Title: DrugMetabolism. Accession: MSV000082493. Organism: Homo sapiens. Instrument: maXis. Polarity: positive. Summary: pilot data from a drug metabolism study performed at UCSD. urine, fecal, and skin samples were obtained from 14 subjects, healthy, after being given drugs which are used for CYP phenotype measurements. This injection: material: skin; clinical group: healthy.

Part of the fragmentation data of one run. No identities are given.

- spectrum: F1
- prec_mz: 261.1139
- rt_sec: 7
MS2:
- 230.9755	90
- 223.0487	80
- 201.9842	63
- 187.9294	100
- 187.0305	80
- 172.1184	53
- 168.9690	60
- 155.9483	70
- 109.0867	93

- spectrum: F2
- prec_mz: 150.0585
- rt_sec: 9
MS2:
- 150.0595	75
- 105.0309	100
- 98.9995	33

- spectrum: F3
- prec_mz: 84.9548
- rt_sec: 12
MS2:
- 84.9546	100

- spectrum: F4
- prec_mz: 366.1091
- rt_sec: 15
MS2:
- 366.1094	100
- 290.0734	10
- 275.0684	13
- 203.0520	85
- 200.0417	32
- 191.0395	15
- 187.0563	20
- 186.0459	10
- 185.0411	39
- 145.0466	10

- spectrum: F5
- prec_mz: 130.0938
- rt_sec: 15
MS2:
- 130.0930	100
- 113.0821	6
- 112.0826	87
- 102.0523	5
- 85.0315	5
- 84.0754	5
- 84.0395	50

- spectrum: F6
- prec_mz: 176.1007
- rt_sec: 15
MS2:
- 176.0989	42
- 159.0746	100
- 116.0673	5
- 113.0680	7
- 112.0710	6

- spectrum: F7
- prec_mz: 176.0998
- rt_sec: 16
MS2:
- 165.0345	16
- 159.0766	100
- 158.0884	9
- 133.0078	8
- 132.0280	10
- 129.0205	9
- 117.0139	8
- 116.0579	8
- 113.0666	23
- 112.0708	10

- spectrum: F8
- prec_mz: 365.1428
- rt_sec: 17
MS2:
- 293.0539	32
- 261.1146	27
- 257.0659	24
- 249.0416	21
- 228.0493	21
- 203.0548	100
- 187.0521	46
- 185.0390	34
- 169.9795	25
- 155.0275	24

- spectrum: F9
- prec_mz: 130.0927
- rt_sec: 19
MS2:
- 130.0941	100
- 128.0223	10
- 112.0831	55
- 111.0364	3
- 110.0182	4
- 97.0080	3
- 92.0074	6
- 85.0209	3
- 84.0793	6
- 84.0398	30

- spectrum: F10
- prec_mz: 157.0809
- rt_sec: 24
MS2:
- 157.0824	100
- 141.0133	5
- 139.0852	6
- 138.0520	9
- 138.0161	5
- 125.0036	7
- 120.9448	6
- 96.0803	5

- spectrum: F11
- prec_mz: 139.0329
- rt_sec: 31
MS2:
- 139.0325	100
- 126.9679	6
- 125.0151	8
- 121.0394	16
- 114.0511	6
- 114.0205	5
- 111.9553	5
- 109.0598	4
- 93.0122	8

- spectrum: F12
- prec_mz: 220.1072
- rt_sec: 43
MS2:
- 220.1067	51
- 213.9684	7
- 210.0394	10
- 209.0609	9
- 177.9453	10
- 176.1161	100
- 175.0814	10
- 160.0549	9
- 95.0529	9
- 82.0585	21

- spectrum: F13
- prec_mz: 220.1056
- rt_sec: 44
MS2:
- 201.0423	6
- 191.0226	6
- 185.0808	10
- 178.9959	9
- 176.1164	100
- 175.8669	6
- 175.0807	4
- 172.9389	5
- 132.1024	7
- 105.0300	8

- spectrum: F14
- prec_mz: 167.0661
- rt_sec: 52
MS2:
- 167.0654	100
- 162.0113	17
- 149.0565	8
- 143.9946	12
- 136.9869	8
- 126.0252	9
- 108.0386	9
- 105.0300	8
- 105.0125	11
- 84.9583	15

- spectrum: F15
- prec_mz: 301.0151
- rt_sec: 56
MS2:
- 301.0182	15
- 223.0569	13
- 221.0900	11
- 221.0571	100
- 186.0891	43
- 185.0799	12
- 159.0842	12
- 152.0434	10
- 139.0359	7
- 89.0212	6

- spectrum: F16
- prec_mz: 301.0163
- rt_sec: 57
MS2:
- 301.0154	27
- 223.0539	14
- 222.0614	13
- 221.0577	100
- 205.0382	9
- 204.0336	6
- 186.0883	21
- 185.0914	5
- 169.0620	5
- 163.0782	5

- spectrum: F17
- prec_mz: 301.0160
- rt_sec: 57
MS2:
- 223.0566	29
- 222.0597	12
- 221.0577	100
- 220.9008	4
- 204.0288	4
- 186.0882	30
- 185.0816	14
- 157.0845	7

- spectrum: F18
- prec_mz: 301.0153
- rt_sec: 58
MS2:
- 301.0157	13
- 239.1224	5
- 223.0555	19
- 222.0567	11
- 221.0581	100
- 186.0870	19
- 185.0782	12
- 157.0831	13

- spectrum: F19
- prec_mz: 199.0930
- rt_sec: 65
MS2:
- 199.0907	100
- 182.0881	9
- 181.9877	9
- 176.0099	16
- 174.9735	13
- 166.1037	9
- 153.9526	9
- 153.0967	16
- 144.9489	8
- 95.0827	8

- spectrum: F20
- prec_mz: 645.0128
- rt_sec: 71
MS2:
- 645.0119	100
- 525.5344	20
- 407.0496	25
- 337.1083	58
- 337.0796	20
- 310.0598	26
- 284.0948	22
- 226.1059	21
- 149.0570	24
- 90.9713	19

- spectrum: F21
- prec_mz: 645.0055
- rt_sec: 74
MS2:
- 645.0135	100
- 503.9087	32
- 462.3997	32
- 455.3914	27
- 432.7682	28
- 426.9925	30
- 337.1142	58
- 301.0652	28
- 257.1017	32
- 179.0010	30

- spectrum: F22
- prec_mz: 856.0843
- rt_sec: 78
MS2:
- 712.3881	7
- 693.4229	7
- 652.8293	7
- 645.0057	9
- 644.0116	71
- 623.9152	7
- 365.1471	6
- 236.0624	7
- 235.0586	100
- 233.0825	18

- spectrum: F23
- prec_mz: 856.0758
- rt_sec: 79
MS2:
- 649.8981	8
- 644.0060	64
- 613.8980	10
- 492.9461	10
- 455.3556	10
- 237.0614	10
- 236.0591	18
- 235.0575	100
- 233.0785	65
- 225.1104	8

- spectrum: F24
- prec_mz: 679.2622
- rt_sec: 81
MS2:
- 622.0221	9
- 563.9853	7
- 507.0234	7
- 484.4088	8
- 479.0218	7
- 367.1498	14
- 366.1397	35
- 365.1349	100
- 338.1139	20
- 337.1051	65

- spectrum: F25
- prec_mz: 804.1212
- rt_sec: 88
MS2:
- 644.0117	10
- 521.0349	6
- 435.0713	6
- 184.1034	14
- 183.0981	100

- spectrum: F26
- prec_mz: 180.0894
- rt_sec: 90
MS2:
- 180.0892	100
- 171.0816	58
- 163.1096	6
- 163.0805	7
- 162.1605	8
- 162.0768	11
- 153.0612	9
- 143.1060	13
- 134.9706	6
- 125.0921	6

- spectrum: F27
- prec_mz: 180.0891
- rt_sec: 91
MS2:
- 180.0890	100
- 173.0696	5
- 171.0844	90
- 166.1776	5
- 162.0804	9
- 149.0166	5
- 144.0584	7
- 143.1047	20
- 128.9836	6
- 118.0442	10

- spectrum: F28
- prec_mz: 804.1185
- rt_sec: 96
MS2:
- 686.2159	5
- 645.0527	10
- 644.0184	9
- 631.4592	5
- 622.0303	13
- 406.9678	6
- 184.1016	13
- 183.0975	100
- 183.0393	5
- 143.1020	5

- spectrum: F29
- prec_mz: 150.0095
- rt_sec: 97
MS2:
- 150.0068	36
- 147.0637	32
- 138.0524	44
- 122.0170	40
- 110.0627	29
- 105.0678	38
- 105.0285	100
- 105.0167	53

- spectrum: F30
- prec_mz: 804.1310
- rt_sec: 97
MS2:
- 707.9807	7
- 645.9944	6
- 644.9992	5
- 644.0018	26
- 622.0234	7
- 337.1072	10
- 283.0338	6
- 184.1018	18
- 183.0981	100
- 163.0410	7

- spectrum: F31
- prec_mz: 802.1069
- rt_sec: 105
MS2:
- 678.9860	6
- 644.0257	7
- 622.9797	6
- 607.9221	7
- 599.3611	9
- 453.0683	6
- 396.8328	6
- 183.0980	44
- 182.0854	14
- 181.0808	100

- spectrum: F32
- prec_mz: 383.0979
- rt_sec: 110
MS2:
- 383.0991	100
- 381.1476	9
- 381.0541	8
- 267.9287	11
- 226.1039	9
- 221.1396	10
- 185.0763	9
- 175.9833	8
- 171.0267	8
- 149.0525	10

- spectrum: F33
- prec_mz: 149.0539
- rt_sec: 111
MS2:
- 149.0564	100
- 132.0029	3
- 129.9239	2
- 108.9825	2
- 105.0300	16
- 104.9948	2

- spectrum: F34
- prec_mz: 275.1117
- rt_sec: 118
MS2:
- 267.0516	94
- 262.0479	90
- 231.9441	100
- 230.8658	71
- 228.0610	58
- 224.0353	58
- 214.0473	71
- 202.0483	84
- 193.0747	97
- 83.0423	58

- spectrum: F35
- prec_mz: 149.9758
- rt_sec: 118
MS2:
- 149.9745	100
- 142.1088	13
- 137.0558	15
- 122.0287	8
- 105.0300	32

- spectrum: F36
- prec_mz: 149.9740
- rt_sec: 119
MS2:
- 149.9762	100
- 146.9577	9
- 131.9964	20
- 115.0116	10
- 106.0299	7
- 105.0323	19
- 98.9988	9
- 91.0474	8

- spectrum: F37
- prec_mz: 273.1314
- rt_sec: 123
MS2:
- 273.1311	100
- 255.0257	6
- 233.0035	5
- 215.0853	23
- 200.0335	9
- 192.1352	7
- 183.0631	5
- 153.0724	5
- 141.0532	6
- 136.0764	6

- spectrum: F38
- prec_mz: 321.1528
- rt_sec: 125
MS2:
- 321.1505	100
- 304.1472	20
- 303.1414	50
- 277.0962	9
- 276.9245	6
- 268.0820	6
- 262.1628	8
- 260.0607	8
- 236.0981	6
- 178.0534	7

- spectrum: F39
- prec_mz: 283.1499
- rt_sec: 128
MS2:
- 283.1500	100
- 281.1346	11
- 260.0725	10
- 257.0697	10
- 247.2402	9
- 223.0930	13
- 193.0406	18
- 160.1278	9
- 133.0963	10
- 121.0972	9

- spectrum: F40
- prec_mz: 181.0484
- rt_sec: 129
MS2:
- 181.0460	100
- 159.9643	8
- 157.0269	11
- 150.0541	8
- 148.0517	9
- 141.9535	8
- 137.0914	10
- 123.0720	8
- 97.0605	13
- 79.0477	9

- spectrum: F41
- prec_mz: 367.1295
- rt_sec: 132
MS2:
- 365.1754	30
- 365.1346	100
- 365.0872	9
- 349.1245	5
- 347.1647	7
- 322.1299	7
- 321.1230	24
- 301.1208	5
- 242.0841	5
- 217.0631	5

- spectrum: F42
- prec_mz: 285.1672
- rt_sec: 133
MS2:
- 285.1649	100
- 283.1501	41
- 283.1187	10
- 275.1020	9
- 267.1563	12
- 254.0821	9
- 222.1403	9
- 215.0545	13
- 155.1025	10
- 89.0437	10

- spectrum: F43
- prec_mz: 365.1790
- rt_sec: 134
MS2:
- 365.1762	100
- 348.1673	10
- 347.1678	23
- 314.1233	4
- 312.9728	4
- 199.0754	4
- 185.0771	7
- 173.0460	4
- 159.1141	3
- 148.9985	4

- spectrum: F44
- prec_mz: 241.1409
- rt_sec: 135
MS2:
- 241.1389	100
- 223.1026	7
- 210.1113	6
- 199.0298	6
- 183.0084	5
- 179.1068	4
- 167.1025	9
- 161.0641	6
- 147.0420	6
- 112.0788	5

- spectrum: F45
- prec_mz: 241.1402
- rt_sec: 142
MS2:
- 241.1395	100
- 224.1037	9
- 223.1324	9
- 223.1046	9
- 216.9010	9
- 207.1382	10
- 181.1389	8
- 139.1056	10
- 126.0526	35
- 84.0399	12

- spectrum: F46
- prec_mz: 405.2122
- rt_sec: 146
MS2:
- 405.2090	100
- 388.1209	5
- 369.1158	5
- 348.1700	6
- 347.1659	35
- 346.1332	6
- 344.9951	6
- 333.0711	6
- 277.0732	5
- 249.1244	8

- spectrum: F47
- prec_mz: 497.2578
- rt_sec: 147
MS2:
- 497.2573	100
- 479.2437	20
- 453.2011	33
- 409.1757	7
- 343.1028	11
- 337.1053	10
- 283.1552	8
- 281.1120	7
- 243.1751	6
- 181.0466	25

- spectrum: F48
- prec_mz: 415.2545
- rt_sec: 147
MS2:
- 415.2572	82
- 413.2221	6
- 371.2294	11
- 327.1986	12
- 283.1723	9
- 239.1593	5
- 177.1105	54
- 175.0926	9
- 133.0835	100
- 89.0542	52

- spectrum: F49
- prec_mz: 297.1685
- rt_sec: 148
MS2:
- 297.1660	100
- 295.1552	5
- 295.1158	11
- 281.1423	5
- 281.0851	11
- 272.0748	5
- 245.0661	5
- 207.0846	5
- 193.0817	5
- 184.0853	5

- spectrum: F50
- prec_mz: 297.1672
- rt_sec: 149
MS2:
- 297.1667	100
- 295.1570	14
- 286.1183	6
- 281.1383	6
- 254.0708	5
- 250.1064	5
- 167.0651	5
- 165.0931	6
- 138.0577	9
- 127.0692	8

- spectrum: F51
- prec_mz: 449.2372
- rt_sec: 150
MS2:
- 449.2361	100
- 392.2042	4
- 391.1931	18
- 341.1491	4
- 305.0943	4
- 280.0855	4
- 237.0708	5
- 225.1112	5
- 187.0230	4
- 181.0473	4

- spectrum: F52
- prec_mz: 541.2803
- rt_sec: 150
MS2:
- 541.2817	100
- 539.1858	30
- 523.2758	11
- 337.1104	26
- 297.1616	9
- 283.1539	18
- 282.1408	7
- 281.1350	17
- 267.1434	8
- 173.0594	7

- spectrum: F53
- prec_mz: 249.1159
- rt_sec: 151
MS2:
- 249.1149	100
- 227.1074	7
- 205.0922	8
- 204.0748	8
- 187.0723	8
- 175.0994	9
- 172.0459	7
- 159.0818	14
- 155.0581	6
- 93.0676	6

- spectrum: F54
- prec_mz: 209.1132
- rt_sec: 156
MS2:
- 209.1150	100
- 207.1303	7
- 193.0367	7
- 191.1439	8
- 164.9879	8
- 152.1244	10
- 149.0575	28
- 132.0240	7
- 130.0441	7
- 122.1016	7

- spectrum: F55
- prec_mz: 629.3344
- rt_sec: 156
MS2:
- 629.3379	100
- 627.3246	15
- 611.3326	15
- 353.1178	18
- 351.1378	14
- 341.1239	15
- 337.0999	16
- 327.1432	15
- 205.0463	14
- 181.0507	32

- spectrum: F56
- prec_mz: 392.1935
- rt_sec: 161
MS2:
- 390.1749	10
- 375.1421	10
- 373.7391	9
- 372.2162	13
- 358.0172	9
- 262.1628	9
- 261.1508	21
- 260.1513	100
- 207.0980	8
- 127.0272	10

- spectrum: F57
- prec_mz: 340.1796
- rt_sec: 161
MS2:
- 340.1792	100
- 338.1686	3
- 338.1085	37
- 296.1721	4
- 259.1347	4
- 223.1055	7
- 193.0625	3
- 181.0537	7
- 163.0747	4
- 147.0827	4

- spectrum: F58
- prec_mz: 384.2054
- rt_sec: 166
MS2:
- 384.2045	100
- 382.1916	10
- 373.7172	5
- 333.0890	3
- 315.1236	3
- 234.9920	3
- 222.0877	3
- 197.0841	3
- 181.0444	2
- 87.0411	4

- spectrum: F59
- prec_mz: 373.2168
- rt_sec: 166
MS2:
- 212.1711	12
- 211.1688	100
- 193.1571	32
- 175.1468	19
- 166.0856	5
- 151.1464	7
- 137.0929	6
- 135.1148	15
- 119.0831	6
- 109.0992	13

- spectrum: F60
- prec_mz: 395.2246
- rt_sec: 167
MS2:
- 393.1889	70
- 263.0803	31
- 245.0749	28
- 210.1141	31
- 188.1033	56
- 177.1093	83
- 166.0874	100
- 144.0746	94
- 133.0836	60
- 89.0535	48
